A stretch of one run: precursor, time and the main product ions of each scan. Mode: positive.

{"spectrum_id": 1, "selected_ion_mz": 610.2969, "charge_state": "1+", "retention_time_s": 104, "peak_list": {"610.296": 999, "185.035": 169, "376.144": 141, "414.159": 61, "269.141": 58, "173.027": 49, "592.592": 43}}

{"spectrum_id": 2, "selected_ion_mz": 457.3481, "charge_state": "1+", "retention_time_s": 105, "peak_list": {"457.350": 999, "410.836": 192, "171.112": 113, "58.064": 112, "432.258": 71, "333.199": 70, "422.376": 67, "412.288": 66, "130.062": 47, "213.163": 46, "174.158": 46, "285.196": 37}}

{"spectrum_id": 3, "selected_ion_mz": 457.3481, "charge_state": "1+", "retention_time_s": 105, "peak_list": {"58.064": 999, "85.077": 379, "310.755": 109, "175.077": 97, "112.079": 65, "86.099": 62, "226.111": 36}}

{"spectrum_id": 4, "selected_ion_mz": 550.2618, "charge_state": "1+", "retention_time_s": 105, "peak_list": {"550.264": 999, "237.096": 316, "362.838": 141, "482.773": 127}}

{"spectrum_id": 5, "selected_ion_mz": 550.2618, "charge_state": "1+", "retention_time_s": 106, "peak_list": {"301.164": 999, "508.237": 900, "333.172": 713, "279.111": 674, "523.272": 616, "486.236": 459, "400.728": 437, "522.271": 408, "506.230": 330, "214.858": 295, "182.101": 247, "232.125": 205, "235.106": 169, "257.928": 125, "499.267": 35}}

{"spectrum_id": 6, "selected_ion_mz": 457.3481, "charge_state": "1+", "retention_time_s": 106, "peak_list": {"457.353": 999, "199.142": 569, "133.084": 567, "174.158": 561, "284.193": 520, "337.701": 287, "412.294": 207, "432.147": 199, "342.802": 163, "343.096": 127, "432.265": 124, "413.305": 34}}

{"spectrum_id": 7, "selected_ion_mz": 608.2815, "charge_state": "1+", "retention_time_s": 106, "peak_list": {"460.203": 999, "592.262": 812, "608.274": 767, "183.060": 373}}

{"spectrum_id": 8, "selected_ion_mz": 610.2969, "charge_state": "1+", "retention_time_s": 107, "peak_list": {"610.295": 999, "502.639": 145, "507.184": 134}}

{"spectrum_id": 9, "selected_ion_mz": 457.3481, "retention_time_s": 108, "peak_list": {"457.347": 999, "86.058": 276, "388.732": 273, "432.260": 176, "413.292": 161, "412.290": 130, "311.230": 122, "174.157": 91, "396.690": 54, "414.797": 53}}

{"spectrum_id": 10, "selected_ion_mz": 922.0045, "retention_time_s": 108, "peak_list": {"922.009": 999, "79.924": 129, "902.318": 23}}

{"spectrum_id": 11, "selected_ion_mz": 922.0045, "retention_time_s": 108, "peak_list": {"922.008": 999, "789.984": 149, "567.063": 25}}

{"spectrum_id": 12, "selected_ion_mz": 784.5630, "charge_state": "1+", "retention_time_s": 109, "peak_list": {"784.564": 999, "739.228": 46, "215.142": 41, "739.506": 20, "454.311": 14, "640.572": 7}}

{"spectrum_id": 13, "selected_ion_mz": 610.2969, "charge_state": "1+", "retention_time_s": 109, "peak_list": {"610.298": 999, "322.172": 122, "579.137": 48}}

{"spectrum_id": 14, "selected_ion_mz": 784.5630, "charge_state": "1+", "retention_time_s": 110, "peak_list": {"784.564": 999, "526.352": 56, "170.151": 45, "724.823": 28, "328.219": 26, "712.620": 19, "227.136": 16, "742.093": 15, "757.495": 12, "741.686": 7}}

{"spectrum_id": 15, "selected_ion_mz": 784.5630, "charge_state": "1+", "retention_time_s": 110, "peak_list": {"784.561": 999, "328.223": 444, "441.305": 308, "215.137": 292, "228.172": 223, "739.499": 182, "508.348": 172, "526.354": 158, "102.090": 158, "455.298": 154, "611.412": 128, "499.324": 122, "498.365": 120, "527.361": 118, "312.224": 113, "570.428": 96, "403.135": 87, "86.096": 82, "593.386": 79, "187.145": 78, "385.249": 71, "498.324": 67, "311.213": 66, "344.263": 65, "368.046": 63, "460.222": 60, "480.322": 58, "398.279": 57}}

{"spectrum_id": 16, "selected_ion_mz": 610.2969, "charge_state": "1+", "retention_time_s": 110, "peak_list": {"610.296": 999, "195.117": 211, "73.029": 160, "566.699": 96, "593.294": 87, "550.968": 66}}

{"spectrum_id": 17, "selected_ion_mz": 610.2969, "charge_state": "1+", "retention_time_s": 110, "peak_list": {"610.297": 999, "403.157": 468, "156.148": 288, "552.213": 221, "434.233": 90, "592.263": 67, "340.160": 39}}

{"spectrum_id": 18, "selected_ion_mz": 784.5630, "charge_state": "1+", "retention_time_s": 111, "peak_list": {"784.565": 999, "101.068": 134, "284.192": 103, "492.731": 74, "739.493": 51, "328.225": 43, "747.053": 33, "713.520": 31, "199.140": 31, "666.301": 28, "611.407": 22, "570.436": 20, "738.668": 14}}

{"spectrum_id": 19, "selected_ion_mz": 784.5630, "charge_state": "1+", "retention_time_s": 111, "peak_list": {"328.221": 999, "784.566": 557, "441.309": 534, "526.362": 388, "187.141": 296, "508.351": 268, "509.339": 220, "611.434": 179, "86.095": 163, "413.313": 157, "215.136": 152, "259.208": 150, "300.189": 148, "498.318": 140, "499.366": 124, "312.232": 99, "397.283": 88, "413.270": 88, "100.077": 83, "570.429": 82, "566.387": 79, "310.211": 77, "442.306": 73, "528.365": 66, "739.501": 63, "650.133": 62, "86.062": 52, "454.295": 50}}

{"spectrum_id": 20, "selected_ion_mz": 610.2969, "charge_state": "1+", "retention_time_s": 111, "peak_list": {"610.296": 999, "159.965": 400, "424.191": 185, "567.315": 148, "526.355": 100, "568.248": 71}}

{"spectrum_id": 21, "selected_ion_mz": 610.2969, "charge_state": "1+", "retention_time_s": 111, "peak_list": {"610.294": 999, "130.103": 816, "499.233": 431, "513.188": 300, "306.208": 245, "388.805": 220, "554.298": 192, "278.144": 159, "251.109": 136, "58.064": 46, "504.222": 35}}

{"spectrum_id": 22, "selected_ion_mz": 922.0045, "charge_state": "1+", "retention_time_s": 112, "peak_list": {"922.007": 999, "916.665": 179, "886.780": 174, "779.598": 140, "708.636": 83, "881.520": 23}}

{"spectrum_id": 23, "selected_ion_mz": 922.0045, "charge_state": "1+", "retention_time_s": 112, "peak_list": {"922.008": 999, "790.989": 782, "789.981": 608, "350.969": 532, "227.921": 414, "229.919": 323, "155.978": 257, "319.937": 201, "65.018": 148, "451.950": 133, "677.977": 119, "678.954": 106, "755.300": 78, "816.368": 53}}

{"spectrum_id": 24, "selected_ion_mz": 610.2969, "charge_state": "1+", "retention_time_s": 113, "peak_list": {"610.295": 999, "483.335": 124, "551.662": 117, "407.125": 35}}

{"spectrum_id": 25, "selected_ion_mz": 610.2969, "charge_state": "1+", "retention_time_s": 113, "peak_list": {"610.296": 999, "317.066": 907, "565.311": 451, "90.977": 296, "341.214": 294, "270.106": 279, "328.224": 264, "434.682": 204, "593.895": 106, "193.081": 32}}

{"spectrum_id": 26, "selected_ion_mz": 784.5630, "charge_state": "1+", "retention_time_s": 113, "peak_list": {"784.562": 999, "767.272": 80, "768.230": 29, "526.360": 28, "738.717": 27, "368.256": 18, "694.954": 15, "329.228": 11}}

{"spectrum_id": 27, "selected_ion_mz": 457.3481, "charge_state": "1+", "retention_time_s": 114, "peak_list": {"457.346": 999, "384.724": 177, "411.780": 126, "90.976": 96, "110.070": 91, "393.818": 73, "284.169": 57, "432.260": 46}}

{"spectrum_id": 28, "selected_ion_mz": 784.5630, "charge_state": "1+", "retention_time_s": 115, "peak_list": {"784.565": 999, "300.214": 54, "457.344": 54, "413.276": 53, "129.104": 53, "672.738": 45, "526.363": 33, "696.673": 31, "328.228": 26}}

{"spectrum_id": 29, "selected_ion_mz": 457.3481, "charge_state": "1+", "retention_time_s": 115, "peak_list": {"457.348": 999, "413.284": 329, "432.251": 155, "414.868": 137, "270.146": 133, "259.219": 75, "412.288": 58, "117.102": 44}}

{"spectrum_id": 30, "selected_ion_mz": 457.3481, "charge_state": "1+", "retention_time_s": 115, "peak_list": {"58.065": 999, "432.257": 593, "211.060": 455, "112.075": 453, "199.140": 354, "129.101": 170, "284.199": 130, "303.050": 128, "215.146": 96, "143.119": 95, "338.837": 43, "269.205": 37}}

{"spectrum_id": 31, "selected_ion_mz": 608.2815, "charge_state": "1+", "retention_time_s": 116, "peak_list": {"175.155": 999, "608.277": 887, "404.913": 674, "413.277": 400, "543.727": 215, "439.275": 149}}

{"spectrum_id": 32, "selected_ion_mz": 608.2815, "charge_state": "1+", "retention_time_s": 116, "peak_list": {"58.066": 999, "608.278": 509, "377.686": 407, "321.789": 286, "484.208": 155, "481.252": 152, "451.286": 112, "157.130": 103, "544.268": 88, "201.085": 83, "436.207": 53}}

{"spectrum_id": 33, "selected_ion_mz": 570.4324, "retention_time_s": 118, "peak_list": {"570.428": 999, "174.157": 664, "474.241": 619, "398.278": 251, "554.059": 234, "313.228": 226, "525.375": 212, "549.634": 201, "443.172": 195, "230.118": 141, "508.743": 84, "312.233": 83, "452.259": 21}}

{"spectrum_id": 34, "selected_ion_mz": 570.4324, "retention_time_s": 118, "peak_list": {"86.094": 999, "58.065": 921, "259.207": 879, "174.158": 854, "312.227": 659, "227.173": 300, "388.805": 260, "165.070": 259, "313.229": 207, "100.076": 197, "386.793": 185, "462.215": 181, "195.119": 147, "296.155": 139, "412.754": 126}}

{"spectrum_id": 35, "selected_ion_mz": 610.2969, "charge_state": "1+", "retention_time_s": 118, "peak_list": {"610.295": 999, "241.188": 128, "565.307": 78}}

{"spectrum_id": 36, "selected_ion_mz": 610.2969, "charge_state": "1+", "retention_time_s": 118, "peak_list": {"610.294": 999, "324.165": 447, "173.027": 421, "133.061": 218, "58.064": 161}}

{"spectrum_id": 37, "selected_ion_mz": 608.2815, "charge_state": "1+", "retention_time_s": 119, "peak_list": {"608.283": 999, "481.106": 725, "474.736": 89}}

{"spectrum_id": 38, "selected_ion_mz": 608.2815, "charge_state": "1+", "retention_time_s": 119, "peak_list": {"58.065": 999, "608.276": 702, "214.153": 324, "482.190": 275, "552.234": 271, "323.164": 216, "504.307": 180, "310.207": 136, "413.029": 109, "463.234": 74, "324.168": 63, "358.773": 63, "313.776": 48}}

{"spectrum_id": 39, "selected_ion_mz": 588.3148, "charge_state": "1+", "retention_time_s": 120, "peak_list": {"173.095": 999, "187.115": 525, "107.068": 462, "213.092": 396, "189.124": 347, "331.224": 225, "507.293": 206, "370.878": 182, "161.115": 177, "488.268": 140, "445.175": 125, "463.190": 73}}

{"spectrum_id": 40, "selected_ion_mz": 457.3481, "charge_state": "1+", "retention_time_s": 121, "peak_list": {"457.348": 999, "412.287": 252, "315.829": 176, "316.812": 125, "324.901": 104, "259.213": 98, "284.195": 67, "412.987": 47, "172.963": 46, "439.334": 15, "306.862": 8}}

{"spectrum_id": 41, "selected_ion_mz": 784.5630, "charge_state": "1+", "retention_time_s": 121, "peak_list": {"784.562": 999, "102.089": 106, "526.355": 75, "413.271": 70, "415.279": 51, "312.233": 31, "328.231": 23}}

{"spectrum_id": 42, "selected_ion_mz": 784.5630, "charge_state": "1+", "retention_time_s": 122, "peak_list": {"328.222": 999, "784.564": 998, "526.356": 831, "215.139": 736, "713.506": 350, "284.193": 337, "187.140": 308, "441.302": 247, "483.331": 234, "527.352": 233, "174.158": 223, "259.210": 220, "593.397": 217, "102.089": 186, "312.227": 178, "112.075": 174, "413.265": 172, "527.416": 127, "508.350": 111, "498.354": 110, "481.335": 94, "425.272": 90, "217.078": 90, "328.673": 84, "509.353": 66, "458.795": 65, "739.506": 61, "499.363": 53}}

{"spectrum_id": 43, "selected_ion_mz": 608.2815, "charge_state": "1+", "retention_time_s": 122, "peak_list": {"608.284": 999, "415.966": 159, "371.050": 100, "518.700": 84, "326.127": 73, "457.258": 52}}

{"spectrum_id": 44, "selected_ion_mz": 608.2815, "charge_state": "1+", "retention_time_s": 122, "peak_list": {"214.153": 999, "446.189": 654, "548.295": 594, "565.302": 527, "593.286": 481, "86.099": 446, "592.287": 364, "514.205": 309, "471.850": 251, "422.861": 194, "608.286": 178}}

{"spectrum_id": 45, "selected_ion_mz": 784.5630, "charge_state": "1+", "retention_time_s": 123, "peak_list": {"784.564": 999, "395.260": 63, "498.364": 55, "215.136": 53, "771.634": 49, "719.753": 43, "498.333": 35, "328.216": 31, "716.311": 23, "508.342": 22, "674.326": 21, "652.727": 18, "413.272": 17, "771.671": 16, "425.323": 11}}

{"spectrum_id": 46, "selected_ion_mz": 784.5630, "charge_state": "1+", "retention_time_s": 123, "peak_list": {"784.564": 999, "328.224": 887, "215.139": 688, "214.159": 599, "157.132": 485, "526.354": 425, "413.280": 394, "199.143": 355, "174.159": 337, "441.311": 290, "311.241": 289, "129.100": 287, "414.277": 267, "527.355": 257, "398.276": 201, "282.188": 186, "414.315": 177, "498.320": 155, "481.329": 129, "426.056": 129, "454.163": 124, "650.583": 124, "713.511": 121, "344.263": 116, "423.262": 112, "415.278": 106, "739.505": 100, "712.503": 96}}

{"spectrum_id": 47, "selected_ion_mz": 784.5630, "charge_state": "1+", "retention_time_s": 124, "peak_list": {"784.564": 999, "328.224": 269, "423.298": 241, "215.139": 227, "441.311": 214, "442.309": 205, "594.398": 196, "413.272": 139, "330.225": 120, "187.142": 105, "780.306": 102, "507.724": 101, "259.213": 100, "527.369": 91, "283.198": 88, "398.282": 78, "756.399": 76, "498.325": 75, "312.229": 69, "157.132": 69, "526.351": 62, "102.093": 61, "413.315": 61, "282.175": 53, "344.264": 52, "510.366": 52, "740.504": 47, "612.414": 41}}

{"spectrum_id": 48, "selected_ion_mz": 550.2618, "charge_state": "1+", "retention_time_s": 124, "peak_list": {"550.264": 999, "537.253": 192, "506.744": 160, "284.127": 130, "522.265": 81, "369.020": 44}}

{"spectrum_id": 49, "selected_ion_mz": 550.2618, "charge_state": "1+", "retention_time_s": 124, "peak_list": {"352.835": 999, "550.264": 479, "524.268": 393, "292.125": 350, "519.331": 312, "379.208": 251, "478.245": 166, "522.265": 115, "418.777": 78}}

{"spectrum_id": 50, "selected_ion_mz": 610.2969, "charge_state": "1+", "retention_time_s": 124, "peak_list": {"610.296": 999, "589.217": 194, "544.747": 114, "312.227": 48, "576.353": 38, "577.378": 16}}

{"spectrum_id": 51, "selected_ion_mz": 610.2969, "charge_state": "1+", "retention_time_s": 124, "peak_list": {"610.297": 999, "593.301": 212, "209.164": 134, "443.735": 121, "253.163": 102, "509.123": 90, "419.766": 52, "115.087": 38}}

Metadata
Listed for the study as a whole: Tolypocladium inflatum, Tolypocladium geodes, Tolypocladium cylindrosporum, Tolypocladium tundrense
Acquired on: 6545 Q-TOF LC/MS
Preparation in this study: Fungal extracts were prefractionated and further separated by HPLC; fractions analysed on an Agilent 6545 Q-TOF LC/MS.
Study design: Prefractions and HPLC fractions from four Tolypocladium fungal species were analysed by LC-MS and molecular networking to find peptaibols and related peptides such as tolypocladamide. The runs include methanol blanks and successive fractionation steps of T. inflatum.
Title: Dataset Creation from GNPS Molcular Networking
